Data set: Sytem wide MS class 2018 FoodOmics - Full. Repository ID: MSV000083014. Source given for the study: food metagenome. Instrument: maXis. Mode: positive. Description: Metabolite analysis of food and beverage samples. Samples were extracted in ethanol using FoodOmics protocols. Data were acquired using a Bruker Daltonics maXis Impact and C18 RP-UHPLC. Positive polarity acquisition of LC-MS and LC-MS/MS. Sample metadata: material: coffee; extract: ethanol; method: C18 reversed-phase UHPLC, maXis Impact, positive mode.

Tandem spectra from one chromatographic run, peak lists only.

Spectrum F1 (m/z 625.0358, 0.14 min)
477.9900 → 4
540.0062 → 11
622.0287 → 100
623.0318 → 18

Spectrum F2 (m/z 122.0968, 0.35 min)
80.0508 → 5
81.0581 → 4
92.0504 → 32
106.0654 → 26
107.0733 → 100
108.0764 → 9
109.0523 → 9
122.0973 → 18

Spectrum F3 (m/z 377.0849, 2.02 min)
138.0652 → 20
163.0405 → 15
185.0211 → 7
195.0875 → 100
196.0894 → 17
197.0443 → 7
215.0523 → 17
359.0713 → 6
377.0814 → 58

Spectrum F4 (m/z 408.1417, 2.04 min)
135.0313 → 6
138.0655 → 10
144.0364 → 16
153.0420 → 13
166.0458 → 28
175.0500 → 11
194.0808 → 16
195.0589 → 7
195.0867 → 39
196.0499 → 5
204.0628 → 22
210.0750 → 9
217.0697 → 56
223.0680 → 14
232.0718 → 100
235.0800 → 13
241.0767 → 97
255.0400 → 6
269.0555 → 9
273.0512 → 10
287.0664 → 18
320.1074 → 29

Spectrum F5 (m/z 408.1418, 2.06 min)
122.0424 → 5
138.0642 → 8
144.0376 → 10
149.0828 → 8
153.0412 → 9
166.0450 → 34
175.0504 → 15
194.0799 → 11
195.0582 → 6
195.0879 → 42
204.0626 → 25
210.0766 → 15
217.0693 → 57
223.0661 → 14
232.0725 → 100
235.0794 → 12
241.0771 → 95
251.0459 → 6
269.0555 → 12
273.0505 → 12
287.0657 → 15
320.1076 → 30

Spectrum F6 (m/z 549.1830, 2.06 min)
138.0661 → 6
163.0389 → 24
195.0877 → 100
196.0905 → 12

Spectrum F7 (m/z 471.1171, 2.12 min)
84.9603 → 7
135.0427 → 11
145.0299 → 9
163.0400 → 100
164.0447 → 6
195.0875 → 51
196.0873 → 10
237.0101 → 6
249.0270 → 9
255.0178 → 6
273.0262 → 12
277.0683 → 5
279.0388 → 7
297.0504 → 28
315.0600 → 30
369.0515 → 5
393.0546 → 6
411.0595 → 9
412.0590 → 5
429.0700 → 17
430.0714 → 5
469.1577 → 6

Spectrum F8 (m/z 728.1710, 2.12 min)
163.0390 → 21
377.0846 → 100
378.0867 → 12

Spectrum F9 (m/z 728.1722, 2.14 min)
163.0399 → 21
195.0876 → 6
377.0848 → 100
378.0880 → 12

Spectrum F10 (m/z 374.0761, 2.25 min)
89.0396 → 7
107.0462 → 4
117.0335 → 15
135.0452 → 36
143.0017 → 7
145.0289 → 33
161.0119 → 5
163.0392 → 100
164.0442 → 11
170.9931 → 6
185.0157 → 7
195.0894 → 9
197.1294 → 8
203.0277 → 7
215.0546 → 4
218.9982 → 8
231.0164 → 5
237.0067 → 15
255.0157 → 18
273.0292 → 16
333.0291 → 5
372.1539 → 6

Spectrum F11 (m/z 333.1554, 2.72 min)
111.0449 → 7
117.0333 → 7
120.0806 → 29
135.0459 → 11
145.0289 → 19
163.0393 → 100
186.0903 → 4
231.1131 → 13
259.1064 → 6

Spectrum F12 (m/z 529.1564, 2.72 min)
135.0424 → 7
138.0651 → 8
145.0275 → 7
163.0393 → 72
164.0459 → 11
195.0877 → 100
196.0889 → 9
526.1740 → 4

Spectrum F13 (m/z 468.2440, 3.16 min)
115.0875 → 5
135.0463 → 6
145.0293 → 10
147.0453 → 8
163.0383 → 100
164.0425 → 7
168.1031 → 4
193.0505 → 8
195.0851 → 6
197.1292 → 5
211.1440 → 5
235.0631 → 4
353.1437 → 4
465.1984 → 5
465.2363 → 4
466.1537 → 8
466.1855 → 7

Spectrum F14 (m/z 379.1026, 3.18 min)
95.0483 → 5
117.0341 → 5
135.0447 → 16
139.0366 → 8
145.0291 → 13
163.0389 → 100
189.0533 → 15
195.0904 → 5
199.0633 → 4
377.2164 → 4

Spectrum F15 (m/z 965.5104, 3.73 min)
145.0496 → 5
163.0602 → 4
229.1220 → 5
239.1793 → 7
257.1531 → 4
285.1849 → 100
286.1878 → 22
303.1955 → 45
304.1987 → 11

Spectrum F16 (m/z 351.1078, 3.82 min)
117.0335 → 22
137.0572 → 6
145.0280 → 94
146.0344 → 6
148.0751 → 5
149.0590 → 15
163.0401 → 8
163.0778 → 6
177.0547 → 100
178.0575 → 16
190.0936 → 6
195.0653 → 5
199.0757 → 5
213.1281 → 6
214.0980 → 5
219.0598 → 5
222.1125 → 5
265.0938 → 6
282.1136 → 7
301.1143 → 5
333.1356 → 6
349.1238 → 5

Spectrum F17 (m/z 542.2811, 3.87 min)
86.0979 → 59
120.0803 → 23
163.0388 → 44
177.0548 → 32
195.0879 → 100
197.1292 → 30
205.0839 → 36
271.0946 → 21
281.0428 → 25
281.1038 → 23
295.1695 → 24
308.0919 → 21
338.2064 → 36
366.2453 → 95
367.2474 → 23
384.2520 → 92
385.2536 → 21
528.2395 → 22
539.2256 → 36
540.1879 → 30
540.2361 → 48
542.2862 → 43

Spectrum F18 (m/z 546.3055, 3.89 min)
110.0737 → 7
145.0336 → 6
163.0383 → 21
177.0531 → 14
190.0907 → 7
193.0460 → 7
195.0878 → 100
196.0917 → 9
230.0854 → 6
259.0945 → 6
281.0464 → 12
311.0896 → 13
366.2398 → 19
367.2422 → 6
370.1353 → 6
384.2531 → 19
530.1934 → 7
543.2501 → 10
544.1593 → 8
544.2238 → 15
544.2784 → 13
546.3068 → 99

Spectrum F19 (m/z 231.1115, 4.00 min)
121.0765 → 20
199.0867 → 17
215.0818 → 100
216.0885 → 42
231.1128 → 47

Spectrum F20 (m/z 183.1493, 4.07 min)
72.0824 → 100
109.0743 → 6
137.0709 → 43
138.0766 → 6
151.0858 → 6
152.0950 → 20
153.1001 → 5

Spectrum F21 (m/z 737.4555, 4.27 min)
98.0975 → 48
156.0754 → 5
163.0407 → 13
211.1804 → 58
239.1751 → 34
240.1752 → 7
244.1301 → 6
245.1150 → 18
310.2479 → 8
338.1466 → 5
338.2441 → 31
339.2466 → 14
379.1626 → 7
395.2635 → 24
396.2697 → 9
578.3646 → 10
606.3591 → 18
734.2425 → 6
734.3198 → 13
735.2581 → 12
735.3257 → 11
737.4557 → 100

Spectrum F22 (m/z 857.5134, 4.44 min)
163.0394 → 16
184.1115 → 5
205.0936 → 7
225.1237 → 4
318.1504 → 3
319.1426 → 6
367.1307 → 4
369.1058 → 4
408.1640 → 4
449.2449 → 5
493.2359 → 3
613.3399 → 5
744.4222 → 6
854.2573 → 4
854.3102 → 9
855.2578 → 9
855.3572 → 8
855.4287 → 6
857.5123 → 100

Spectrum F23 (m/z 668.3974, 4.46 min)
86.0976 → 30
163.0368 → 10
199.1801 → 6
227.1759 → 5
241.0783 → 5
244.2040 → 4
284.1243 → 11
312.1198 → 37
313.1226 → 9
397.2085 → 72
398.2102 → 17
425.2039 → 100
426.2038 → 26
427.2148 → 4
510.2941 → 11
538.2872 → 43
539.2922 → 14
651.3665 → 4
666.2803 → 8

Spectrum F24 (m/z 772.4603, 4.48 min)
86.0980 → 3
163.0403 → 10
177.0546 → 3
195.0840 → 3
223.1058 → 4
289.1521 → 4
318.1452 → 5
403.2338 → 6
408.1628 → 4
490.2602 → 11
491.1952 → 3
491.2506 → 3
613.3678 → 5
641.3558 → 3
659.3710 → 9
769.2782 → 4
769.3449 → 3
769.4124 → 3
770.2509 → 7
770.3068 → 7
770.4745 → 6
772.4614 → 100

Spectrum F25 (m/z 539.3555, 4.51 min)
86.0975 → 100
87.1007 → 11
131.1154 → 5
155.0809 → 9
183.0781 → 8
199.1818 → 18
227.1760 → 10
268.1645 → 18
296.1608 → 50
297.1647 → 11
381.2490 → 32
382.2526 → 9
409.2453 → 42
410.2470 → 10

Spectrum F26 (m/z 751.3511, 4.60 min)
127.0407 → 1
130.0540 → 1
177.0580 → 1
239.1733 → 1
247.1141 → 1
285.1853 → 1
325.1899 → 1
347.1008 → 1
368.1543 → 1
384.1453 → 1
393.1645 → 2
449.1613 → 1
491.2430 → 1
748.2142 → 1
748.2845 → 1
748.3425 → 1
748.4107 → 2
749.2484 → 1
749.3108 → 2
749.3403 → 2
749.4337 → 1
751.3513 → 100

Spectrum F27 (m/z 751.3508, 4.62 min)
120.0801 → 3
136.0703 → 3
145.0451 → 3
163.0382 → 4
229.1557 → 5
253.1365 → 2
286.1736 → 3
436.1680 → 2
468.2227 → 2
494.2332 → 3
516.2614 → 3
593.2485 → 2
748.2869 → 4
748.3580 → 6
749.3093 → 7
749.4075 → 4
751.3503 → 100

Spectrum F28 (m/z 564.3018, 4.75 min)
84.0453 → 5
86.0996 → 5
120.0827 → 9
136.0753 → 6
151.1229 → 26
163.0374 → 6
207.1123 → 100
208.1156 → 16
211.1450 → 6
227.1026 → 5
231.1114 → 7
245.1131 → 58
246.1128 → 8
260.1264 → 5
292.2004 → 5
358.1994 → 27
359.1982 → 5
561.1939 → 4
561.2245 → 5
562.1844 → 8
562.2495 → 10
562.3164 → 15

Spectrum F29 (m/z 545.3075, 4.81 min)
151.1225 → 26
163.0359 → 5
191.0683 → 6
195.0794 → 5
207.1130 → 100
208.1158 → 14
226.1188 → 51
227.1191 → 8
292.2007 → 7
339.2014 → 22
340.2049 → 5
542.2094 → 5
543.2095 → 4

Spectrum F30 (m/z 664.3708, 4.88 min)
86.0978 → 30
116.0714 → 11
185.1646 → 8
199.1814 → 9
213.1595 → 5
215.1394 → 20
227.1774 → 4
310.2134 → 20
338.2079 → 84
339.2121 → 16
423.2974 → 50
424.3044 → 9
451.2920 → 100
452.2954 → 27
522.3651 → 8
550.3593 → 19
551.3651 → 8

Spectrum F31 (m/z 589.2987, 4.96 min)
84.0438 → 5
86.0979 → 5
120.0800 → 8
127.0356 → 6
159.0941 → 6
163.0400 → 8
187.0750 → 5
191.0710 → 6
195.0827 → 6
329.1737 → 9
405.2445 → 5
586.1913 → 8
586.2769 → 11
587.2321 → 11
587.3367 → 8
589.2968 → 100

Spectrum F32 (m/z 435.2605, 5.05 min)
116.0698 → 5
151.1232 → 43
179.1192 → 9
207.1130 → 100
208.1168 → 14
292.2053 → 6
335.1936 → 8

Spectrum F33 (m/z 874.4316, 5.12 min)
86.0977 → 9
120.0797 → 18
184.1082 → 7
213.1615 → 11
227.1753 → 13
320.1606 → 32
321.1633 → 8
326.2443 → 45
327.2456 → 7
340.2589 → 10
344.1609 → 7
372.1908 → 18
390.1662 → 100
391.1702 → 33
411.3369 → 7
439.3270 → 48
440.3295 → 11
453.3471 → 7
552.4113 → 24
553.4213 → 12
872.3594 → 8
872.5635 → 7

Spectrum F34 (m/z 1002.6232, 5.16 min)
180.1016 → 4
184.1052 → 1
293.1856 → 2
364.2584 → 2
392.2566 → 3
412.1821 → 1
475.2961 → 2
487.2911 → 2
493.3018 → 3
494.3004 → 1
544.3460 → 1
574.3508 → 1
663.4083 → 3
687.4122 → 1
871.5313 → 1
984.6196 → 2
999.3651 → 1
1000.3881 → 2
1000.4515 → 1
1002.6246 → 100

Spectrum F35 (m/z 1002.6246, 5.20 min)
183.1502 → 1
388.2249 → 2
390.2356 → 2
489.3060 → 3
572.3356 → 1
590.3542 → 1
591.3569 → 1
671.4058 → 2
689.4252 → 2
758.4667 → 1
760.4653 → 4
761.4548 → 2
873.5519 → 2
999.4706 → 2
1000.4411 → 2
1000.6185 → 2
1002.6240 → 100

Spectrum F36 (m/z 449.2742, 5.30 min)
117.0727 → 6
165.1090 → 6
165.1381 → 22
193.1344 → 18
205.1048 → 6
207.1124 → 7
221.1288 → 79
222.1327 → 15
228.0973 → 5
449.2746 → 100

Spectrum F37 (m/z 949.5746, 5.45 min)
226.1174 → 3
263.1764 → 6
309.2202 → 3
320.1667 → 3
630.4243 → 7
631.4255 → 3
949.5752 → 100

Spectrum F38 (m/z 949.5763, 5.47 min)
245.1284 → 4
263.1795 → 7
291.1788 → 5
293.1884 → 3
320.1557 → 3
406.2684 → 6
427.7209 → 4
519.3519 → 14
520.3560 → 6
602.4305 → 5
630.4205 → 7
631.4312 → 4
632.4414 → 5
946.4205 → 4
947.4868 → 6
949.5757 → 100

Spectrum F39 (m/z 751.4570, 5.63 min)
155.0843 → 5
229.1528 → 10
393.1406 → 5
525.2862 → 10
638.3796 → 13
639.3776 → 8
747.4599 → 6
748.3776 → 7
748.4677 → 29
749.3157 → 6
749.3994 → 6
749.4574 → 9
751.4574 → 100

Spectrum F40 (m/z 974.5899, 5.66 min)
120.0801 → 4
861.5247 → 3
974.5914 → 100

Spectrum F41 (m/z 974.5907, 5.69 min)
861.5067 → 5
971.4982 → 4
972.4741 → 5
972.5312 → 5
974.5891 → 100

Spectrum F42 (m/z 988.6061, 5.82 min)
440.2741 → 5
553.3666 → 6
985.4664 → 5
988.6100 → 100

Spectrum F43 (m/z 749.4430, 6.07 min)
235.1489 → 2
412.2437 → 1
437.2819 → 1
523.2722 → 4
524.2839 → 1
538.3260 → 1
590.3560 → 2
591.3541 → 1
592.3325 → 1
618.3472 → 1
619.3507 → 1
636.3578 → 17
637.3625 → 8
638.3737 → 1
705.4291 → 2
706.4109 → 1
731.4384 → 1
732.4222 → 1
746.3729 → 1
749.4420 → 100

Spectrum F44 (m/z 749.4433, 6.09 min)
523.2787 → 3
636.3581 → 27
637.3649 → 6
749.4414 → 100

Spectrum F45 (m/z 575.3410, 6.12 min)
379.2195 → 13
432.2869 → 14
433.2920 → 5
478.2934 → 23
479.2919 → 7
573.2377 → 4
575.3432 → 100

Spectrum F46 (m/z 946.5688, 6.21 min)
534.3313 → 8
946.5639 → 100

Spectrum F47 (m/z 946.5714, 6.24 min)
211.1415 → 18
239.1373 → 14
310.1978 → 10
352.2253 → 9
393.2528 → 52
394.2538 → 15
451.2902 → 15
534.3269 → 15
633.3967 → 22
832.4695 → 20
946.5660 → 100

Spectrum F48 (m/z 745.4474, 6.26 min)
437.1898 → 14
688.4238 → 6
745.4487 → 100

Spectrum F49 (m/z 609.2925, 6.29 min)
107.0858 → 5
119.0862 → 46
120.0905 → 6
135.0813 → 28
138.0664 → 4
195.0879 → 100
196.0913 → 15
415.2104 → 5
437.1933 → 6

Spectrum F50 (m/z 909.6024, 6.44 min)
154.1229 → 12
182.1177 → 72
183.1196 → 12
272.1624 → 12
295.2021 → 78
296.2034 → 17
311.2321 → 20
366.2783 → 12
394.2695 → 77
395.2781 → 17
424.3232 → 12
477.3083 → 100
478.3057 → 26
495.3201 → 41
576.3776 → 88
577.3780 → 40
578.3872 → 10
594.3864 → 31
665.4254 → 75
666.4282 → 44
778.5020 → 15
779.5046 → 11

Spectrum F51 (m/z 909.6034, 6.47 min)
182.1172 → 53
183.1173 → 10
272.1629 → 13
295.2016 → 85
296.2044 → 20
366.2779 → 10
371.2309 → 12
394.2710 → 64
395.2755 → 13
477.3070 → 85
478.3128 → 26
495.3167 → 45
496.3230 → 17
576.3762 → 100
577.3751 → 26
578.3854 → 9
594.3885 → 40
595.3893 → 10
665.4241 → 79
666.4269 → 36
778.5057 → 16
779.5156 → 12

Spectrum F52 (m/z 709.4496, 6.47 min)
72.0824 → 7
86.0994 → 5
157.1337 → 8
183.1150 → 9
185.1282 → 7
245.1924 → 6
254.1493 → 5
295.1666 → 60
296.1663 → 11
394.2345 → 100
395.2359 → 26
396.2321 → 5
465.2715 → 52
466.2744 → 17

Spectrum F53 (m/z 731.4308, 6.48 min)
337.1069 → 1
437.2798 → 2
505.2645 → 4
506.2775 → 2
520.3150 → 1
572.3475 → 2
600.3368 → 1
618.3456 → 22
619.3514 → 7
729.2713 → 1
731.4315 → 100

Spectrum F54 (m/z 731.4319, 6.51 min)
505.2660 → 4
618.3522 → 14
619.3518 → 5
731.4311 → 100

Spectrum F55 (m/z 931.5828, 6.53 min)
86.0957 → 4
155.0832 → 3
223.1049 → 4
325.2117 → 9
326.2147 → 2
377.1794 → 15
378.1860 → 5
438.2973 → 17
439.3011 → 7
551.3746 → 4
818.5085 → 7
819.5109 → 3
931.5851 → 100

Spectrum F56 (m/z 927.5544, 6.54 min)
155.0785 → 26
302.1463 → 25
325.2123 → 62
326.2225 → 37
377.1827 → 100
438.2974 → 64
551.3881 → 32
665.4283 → 26

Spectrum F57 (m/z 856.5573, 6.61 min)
86.0969 → 13
155.0829 → 7
198.1484 → 7
227.1740 → 5
311.2333 → 100
312.2373 → 18
320.1611 → 37
321.1648 → 5
396.3250 → 6
424.3170 → 76
425.3232 → 19
433.2452 → 10
537.4033 → 19
538.4037 → 8

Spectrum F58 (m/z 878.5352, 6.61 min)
731.4781 → 10
878.5392 → 100

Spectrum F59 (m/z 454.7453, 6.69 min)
120.0816 → 60
273.1459 → 5
281.1709 → 6
290.1758 → 8
290.6808 → 6
303.6815 → 6
304.1851 → 5
329.6999 → 14
330.1958 → 8
332.1928 → 6
349.1833 → 9
349.6919 → 8
352.6980 → 66
353.2001 → 24
353.7034 → 8
358.2065 → 15
358.7089 → 5
381.2098 → 100
381.7128 → 43
382.2187 → 7
398.2031 → 5
454.7427 → 17

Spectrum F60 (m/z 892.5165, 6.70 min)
295.2047 → 2
320.1573 → 2
745.4489 → 8
746.4568 → 3
892.5156 → 100

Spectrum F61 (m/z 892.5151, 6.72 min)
182.1177 → 1
745.4490 → 8
746.4465 → 2
892.5162 → 100

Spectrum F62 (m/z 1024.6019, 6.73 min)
1024.4781 → 5
1024.6073 → 100

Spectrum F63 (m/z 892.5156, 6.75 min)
745.4460 → 10
746.4510 → 4
892.5156 → 100
